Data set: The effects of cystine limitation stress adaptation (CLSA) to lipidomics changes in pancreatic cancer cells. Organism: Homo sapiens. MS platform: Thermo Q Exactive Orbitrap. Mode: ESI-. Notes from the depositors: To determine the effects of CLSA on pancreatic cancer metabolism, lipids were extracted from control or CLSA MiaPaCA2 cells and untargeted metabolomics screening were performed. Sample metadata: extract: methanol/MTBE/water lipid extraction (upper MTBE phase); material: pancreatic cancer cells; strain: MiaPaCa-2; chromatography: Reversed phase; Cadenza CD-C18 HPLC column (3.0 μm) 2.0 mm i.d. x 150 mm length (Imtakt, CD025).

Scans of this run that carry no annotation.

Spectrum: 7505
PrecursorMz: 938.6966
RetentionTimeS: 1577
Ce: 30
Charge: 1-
mz: [69.0290, 69.0309, 112.9867, 423.2873]
intensity: [23, 7, 100, 4]

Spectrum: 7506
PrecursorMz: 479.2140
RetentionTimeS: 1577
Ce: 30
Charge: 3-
mz: [103.0943, 137.4933, 143.5131, 145.4607, 175.5960, 184.3166, 189.2104, 207.1233, 211.4900, 241.3349, 256.6700, 268.5361, 272.6007, 283.3143, 285.9590, 287.9997, 292.7992, 294.9020, 315.0055, 434.1925, 451.5042, 671.7573, 1032.4700, 1166.8771, 1192.1141, 1367.3036, 1368.9868, 1386.6560]
intensity: [76, 76, 87, 80, 65, 68, 71, 81, 73, 73, 74, 66, 69, 73, 66, 74, 68, 69, 70, 79, 80, 92, 85, 76, 93, 100, 97, 92]

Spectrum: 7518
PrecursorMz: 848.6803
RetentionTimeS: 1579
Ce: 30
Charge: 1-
mz: [62.0735, 71.0747, 98.0794, 173.0461, 255.2331, 283.2641, 339.3270, 410.0963, 442.3648, 466.3292, 501.9425, 621.3351, 676.4383, 810.4924]
intensity: [3, 5, 4, 16, 100, 5, 21, 4, 4, 4, 4, 4, 4, 5]

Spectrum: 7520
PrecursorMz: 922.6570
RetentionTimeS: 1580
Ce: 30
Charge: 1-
mz: [140.0127, 281.2487, 282.2519, 393.3742, 590.4175]
intensity: [4, 100, 5, 26, 4]

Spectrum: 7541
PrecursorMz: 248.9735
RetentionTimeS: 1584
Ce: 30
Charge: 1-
mz: [103.9213, 112.9867, 228.9900, 248.9734]
intensity: [2, 44, 1, 100]

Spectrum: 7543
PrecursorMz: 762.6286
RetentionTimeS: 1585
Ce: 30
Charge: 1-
mz: [68.9957, 112.9867]
intensity: [30, 100]

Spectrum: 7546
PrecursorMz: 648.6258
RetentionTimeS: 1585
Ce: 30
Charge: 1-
mz: [237.2227, 263.2379, 266.2487, 349.3477, 366.3745, 367.3582, 392.3900, 393.3930, 408.3850, 600.6089, 616.6066, 618.6220, 648.6324]
intensity: [35, 24, 6, 23, 22, 12, 100, 3, 16, 8, 8, 13, 10]

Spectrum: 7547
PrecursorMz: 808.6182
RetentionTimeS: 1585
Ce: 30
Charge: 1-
mz: [68.9312, 97.0668, 101.0254, 115.9217, 158.9761, 159.0669, 752.9672]
intensity: [3, 23, 14, 100, 28, 11, 3]

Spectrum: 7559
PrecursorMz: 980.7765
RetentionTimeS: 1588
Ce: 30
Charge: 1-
mz: [253.2179, 255.2332, 281.2487]
intensity: [3, 20, 100]

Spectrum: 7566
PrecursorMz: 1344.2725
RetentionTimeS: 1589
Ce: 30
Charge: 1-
mz: [187.8243, 227.9849, 237.2222, 263.2377, 264.2411, 349.3481, 366.3748, 367.3574, 367.3787, 392.3902, 393.3932, 408.3852, 616.6066, 617.6070, 618.6221, 619.6229, 648.6322, 649.6358, 1292.2550, 1327.3687]
intensity: [3, 4, 19, 18, 3, 6, 15, 6, 5, 57, 29, 16, 13, 6, 15, 19, 100, 93, 3, 3]

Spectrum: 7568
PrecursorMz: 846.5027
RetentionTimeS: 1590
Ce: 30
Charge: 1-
mz: [83.0790, 95.1081, 112.9868, 130.9937, 184.0899, 227.7619, 591.2811, 746.5424, 779.6411]
intensity: [65, 84, 91, 100, 76, 77, 75, 82, 75]

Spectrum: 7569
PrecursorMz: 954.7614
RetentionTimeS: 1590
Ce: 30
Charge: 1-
mz: [253.2173, 255.2331, 281.2487, 282.2519, 283.2643]
intensity: [16, 38, 100, 6, 6]

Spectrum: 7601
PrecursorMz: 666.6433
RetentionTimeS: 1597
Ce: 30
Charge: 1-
mz: [116.8810, 151.8183, 171.8917, 200.2171, 292.9819, 343.0739, 368.1627, 459.3050]
intensity: [80, 73, 78, 70, 92, 83, 100, 72]

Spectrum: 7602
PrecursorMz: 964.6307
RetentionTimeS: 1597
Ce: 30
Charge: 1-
mz: [281.2487, 282.2516, 367.3585]
intensity: [100, 7, 26]

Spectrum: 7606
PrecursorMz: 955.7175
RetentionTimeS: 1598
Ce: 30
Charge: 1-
mz: [112.9867, 168.0435, 253.2170, 255.2336, 281.2489, 282.2526, 350.2964, 407.3893, 827.7040, 849.4514, 865.7623]
intensity: [100, 3, 5, 4, 39, 4, 3, 4, 16, 3, 4]

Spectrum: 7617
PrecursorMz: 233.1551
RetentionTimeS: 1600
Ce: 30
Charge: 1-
mz: [83.0507, 233.1550]
intensity: [1, 100]

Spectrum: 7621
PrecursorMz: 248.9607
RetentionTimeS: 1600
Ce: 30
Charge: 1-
mz: [103.9213, 112.9867, 154.9746]
intensity: [3, 100, 3]

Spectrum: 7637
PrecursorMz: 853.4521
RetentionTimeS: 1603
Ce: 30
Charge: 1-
mz: [61.9882]
intensity: [100]

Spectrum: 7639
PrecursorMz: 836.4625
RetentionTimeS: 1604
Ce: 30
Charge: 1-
mz: [71.9900, 170.1398, 254.1797, 256.0934, 360.9763, 414.0766, 584.5419, 631.7288, 676.6068]
intensity: [82, 91, 81, 79, 86, 100, 99, 90, 79]

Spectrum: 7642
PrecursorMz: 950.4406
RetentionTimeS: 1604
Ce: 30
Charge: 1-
mz: [115.9217, 158.9762]
intensity: [100, 17]

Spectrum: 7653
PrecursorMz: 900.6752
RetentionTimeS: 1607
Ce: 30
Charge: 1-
mz: [78.9593, 80.9744, 126.8438, 152.9968, 169.0618, 174.7887, 227.1889, 227.7802, 230.0674, 281.2488, 309.2798, 323.7560, 367.3582, 393.3741, 395.3900, 396.3934, 486.2849, 531.3817, 549.3907, 584.6409]
intensity: [34, 4, 4, 65, 4, 4, 4, 6, 5, 45, 5, 4, 6, 35, 100, 5, 4, 19, 9, 5]

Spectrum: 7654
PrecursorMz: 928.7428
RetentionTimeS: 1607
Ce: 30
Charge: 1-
mz: [85.0591, 109.1182, 177.9919, 260.8589, 281.2486, 309.2802, 391.3589, 393.3743, 397.3810, 419.3907, 582.9314, 788.1757]
intensity: [6, 6, 7, 7, 100, 10, 9, 51, 6, 11, 7, 7]

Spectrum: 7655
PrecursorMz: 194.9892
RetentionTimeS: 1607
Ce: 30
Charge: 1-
mz: [130.9935]
intensity: [100]

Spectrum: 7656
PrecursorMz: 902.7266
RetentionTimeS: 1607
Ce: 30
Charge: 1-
mz: [255.2332, 281.2489, 393.3744, 604.4706]
intensity: [100, 4, 34, 5]

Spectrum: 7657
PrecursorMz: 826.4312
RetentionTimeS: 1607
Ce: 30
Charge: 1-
mz: [58.0325, 106.0874, 124.9233, 127.8370, 128.1005, 133.1460, 140.9640, 201.9175, 210.0866, 356.0922, 653.5200]
intensity: [82, 87, 82, 88, 77, 72, 100, 81, 82, 98, 100]

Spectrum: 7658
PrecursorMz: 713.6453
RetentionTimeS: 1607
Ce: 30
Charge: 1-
mz: [61.9882, 69.9117, 151.9971, 354.9665, 427.1793]
intensity: [100, 11, 3, 3, 3]

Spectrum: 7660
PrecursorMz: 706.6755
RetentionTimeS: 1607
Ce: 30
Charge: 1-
mz: [53.9150, 64.0867, 67.9913, 121.9423, 138.9054, 178.0592, 300.2632, 509.1500]
intensity: [73, 77, 66, 100, 84, 80, 76, 92]

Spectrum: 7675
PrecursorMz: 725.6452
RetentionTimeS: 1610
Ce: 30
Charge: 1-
mz: [61.9882]
intensity: [100]

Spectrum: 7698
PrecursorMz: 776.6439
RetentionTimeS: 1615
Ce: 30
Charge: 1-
mz: [68.9956, 78.9649, 90.9845, 112.9867, 134.0446, 148.9668, 172.2168, 178.8046, 193.9583, 241.1381, 255.1414, 295.9656, 313.1489, 316.1058, 520.7958, 662.2526]
intensity: [65, 56, 45, 100, 54, 47, 46, 53, 45, 50, 54, 55, 52, 47, 61, 62]

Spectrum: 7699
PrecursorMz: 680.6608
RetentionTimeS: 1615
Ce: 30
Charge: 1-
mz: [127.1411, 370.4374, 376.4530, 610.3267, 634.6589]
intensity: [87, 88, 77, 100, 86]

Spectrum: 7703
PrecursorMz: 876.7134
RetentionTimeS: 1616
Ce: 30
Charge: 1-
mz: [255.2332, 256.2361, 578.4564]
intensity: [100, 4, 8]

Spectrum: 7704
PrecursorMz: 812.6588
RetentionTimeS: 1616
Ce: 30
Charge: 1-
mz: [105.8454, 141.1560, 143.8137, 169.1906, 194.8523, 281.2484, 309.2792, 321.1555, 365.3424, 393.3743, 432.0065, 436.1410, 459.1461, 582.5095, 788.2621]
intensity: [14, 11, 11, 11, 12, 19, 12, 13, 100, 88, 12, 12, 11, 13, 11]

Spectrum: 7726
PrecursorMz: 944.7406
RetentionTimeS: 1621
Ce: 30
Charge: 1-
mz: [112.9866, 168.0439, 224.0701, 255.2331, 281.2487, 282.2518, 283.2650, 393.3742, 395.3898, 421.4054]
intensity: [8, 8, 4, 51, 100, 6, 8, 20, 39, 49]

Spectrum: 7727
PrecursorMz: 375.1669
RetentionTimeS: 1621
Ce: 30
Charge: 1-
mz: [85.0302, 87.0093, 112.9866, 117.9640, 166.8728, 239.2698]
intensity: [35, 100, 34, 29, 29, 28]

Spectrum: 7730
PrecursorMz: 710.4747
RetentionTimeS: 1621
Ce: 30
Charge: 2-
mz: [152.9968, 253.2175, 279.2331, 280.2367]
intensity: [17, 51, 100, 11]

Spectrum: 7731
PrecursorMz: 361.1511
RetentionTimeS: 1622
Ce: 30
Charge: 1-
mz: [57.0343, 60.9988, 87.0093, 99.0462, 127.1473, 233.2554, 284.0742]
intensity: [50, 39, 100, 99, 37, 40, 44]

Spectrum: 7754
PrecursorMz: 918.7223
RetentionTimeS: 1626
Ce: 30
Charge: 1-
mz: [255.2332, 256.2366, 395.3900]
intensity: [100, 5, 42]

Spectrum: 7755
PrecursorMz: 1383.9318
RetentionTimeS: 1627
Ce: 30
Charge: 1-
mz: [96.9706, 152.9967, 253.2174, 267.2329, 279.2330, 389.2102, 403.2256, 407.2212, 415.2258, 433.2366]
intensity: [4, 67, 100, 43, 56, 18, 5, 9, 11, 5]

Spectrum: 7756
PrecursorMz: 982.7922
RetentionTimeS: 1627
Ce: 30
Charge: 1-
mz: [255.2332, 281.2487, 283.2643]
intensity: [8, 100, 28]

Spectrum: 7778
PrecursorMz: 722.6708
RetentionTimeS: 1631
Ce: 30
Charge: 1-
mz: [237.2227, 263.2381, 266.2482, 377.3790, 394.4056, 395.3896, 420.4214, 436.4157, 628.6409, 644.6376, 646.6544, 676.6658]
intensity: [35, 32, 3, 27, 23, 12, 100, 12, 10, 10, 19, 56]

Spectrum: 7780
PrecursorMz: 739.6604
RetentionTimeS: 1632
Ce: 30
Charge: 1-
mz: [61.9882]
intensity: [100]

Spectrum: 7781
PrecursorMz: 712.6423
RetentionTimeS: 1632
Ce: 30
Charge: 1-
mz: [137.0968, 168.1700, 301.8408, 322.2525, 338.2169, 472.9635, 494.8395, 551.8366]
intensity: [76, 64, 79, 82, 100, 82, 67, 72]

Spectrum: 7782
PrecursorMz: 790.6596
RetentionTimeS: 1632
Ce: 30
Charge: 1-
mz: [68.9957, 94.9143, 112.9867, 125.1403, 165.8047, 166.0154, 172.7863, 206.9701, 333.9866, 431.7008, 454.4932, 473.1012, 552.1206, 692.6389]
intensity: [35, 8, 100, 8, 8, 8, 9, 8, 9, 8, 9, 7, 8, 10]

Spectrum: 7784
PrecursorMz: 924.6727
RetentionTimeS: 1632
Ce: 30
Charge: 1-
mz: [140.0129, 281.2487, 395.3897]
intensity: [3, 100, 32]

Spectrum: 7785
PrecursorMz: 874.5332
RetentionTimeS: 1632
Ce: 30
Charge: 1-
mz: [75.7813, 97.2623, 97.5663, 117.5791, 171.7492, 184.2840, 215.2632, 223.7315, 581.8943, 654.9730]
intensity: [9, 100, 8, 10, 8, 10, 9, 9, 11, 11]

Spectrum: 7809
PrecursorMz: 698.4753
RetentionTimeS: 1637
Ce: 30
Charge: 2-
mz: [97.2625, 152.9967, 253.2175, 254.2207, 279.2329, 280.2370, 281.2487, 282.2522, 389.2104, 415.2255]
intensity: [7, 19, 100, 10, 46, 4, 54, 9, 7, 5]

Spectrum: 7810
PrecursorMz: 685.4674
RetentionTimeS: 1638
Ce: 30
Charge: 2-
mz: [97.2600, 97.2634, 152.9967, 227.2020, 253.2175, 254.2209, 279.2331, 281.2491, 389.2098, 447.7405, 525.0197, 1363.3450]
intensity: [14, 12, 21, 14, 100, 10, 5, 42, 6, 3, 4, 4]

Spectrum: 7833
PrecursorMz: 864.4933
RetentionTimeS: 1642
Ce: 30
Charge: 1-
mz: [102.8660, 279.8166, 383.2788, 433.0483, 445.3671, 573.1856, 646.5533, 858.2682]
intensity: [75, 94, 78, 87, 94, 79, 100, 94]

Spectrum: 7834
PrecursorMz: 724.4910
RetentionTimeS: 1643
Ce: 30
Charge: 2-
mz: [152.9966, 253.2175, 279.2331, 280.2363, 281.2487, 282.2524, 305.2488, 415.2263]
intensity: [13, 6, 100, 8, 39, 5, 6, 6]

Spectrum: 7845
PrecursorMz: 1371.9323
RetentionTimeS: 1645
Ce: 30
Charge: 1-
mz: [152.9967, 227.2022, 253.2175, 255.2330, 279.2331, 281.2487, 363.1949, 381.2063, 389.2099, 391.2267, 407.2214, 415.2264]
intensity: [92, 39, 100, 24, 62, 35, 7, 5, 15, 4, 8, 14]

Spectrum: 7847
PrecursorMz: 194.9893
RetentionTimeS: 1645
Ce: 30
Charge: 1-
mz: [130.9935]
intensity: [100]
